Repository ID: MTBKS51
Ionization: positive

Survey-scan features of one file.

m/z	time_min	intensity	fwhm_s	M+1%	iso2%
182.986	8.59	6.1e1	7	-	-
102.016	8.67	4.2e1	27	-	-
111.986	8.71	4.4e1	10	-	-
171.998	8.72	4.0e1	52	-	-
154.993	8.78	5.1e1	4	-	-
169.984	8.79	4.1e1	22	-	-
184.989	8.80	4.0e1	5	-	-
154.993	8.85	6.0e1	2	-	-
675.266	8.87	1.4e2	10	-	-
676.271	8.90	8.6e1	10	-	-
154.997	8.90	4.8e1	3	-	-
111.988	8.90	4.6e1	20	-	-
141.968	8.91	7.3e1	5	-	-
466.226	8.94	2.0e2	10	28	-
409.170	8.94	8.8e1	13	-	-
487.100	8.94	6.8e1	4	-	-
455.225	8.94	4.8e1	4	-	-
121.069	8.95	1.9e2	12	13	-
281.109	8.95	9.9e1	5	-	-
489.246	8.95	7.4e1	5	-	-
827.266	8.95	5.2e1	4	-	-
267.129	8.96	1.8e2	10	-	-
405.218	8.96	1.4e2	7	-	-
486.098	8.96	1.3e2	12	-	-
425.141	8.96	9.3e1	12	27	-
369.175	8.96	8.6e1	8	-	-
489.240	8.96	8.3e1	4	-	-
487.107	8.96	8.0e1	12	-	-
488.269	8.96	7.4e1	7	-	-
826.262	8.96	5.7e1	4	71	-
795.326	8.96	4.5e1	6	71	61
486.103	8.96	1.2e2	8	-	-
432.242	8.96	1.2e2	25	35	-
281.106	8.96	8.1e1	17	-	-
147.070	8.97	4.5e1	7	-	-
455.216	9.01	4.4e1	7	-	-
102.017	9.01	4.1e1	13	-	-
409.165	9.02	8.1e1	5	-	-
182.980	9.03	4.7e1	3	-	-
488.264	9.04	4.5e1	17	-	-
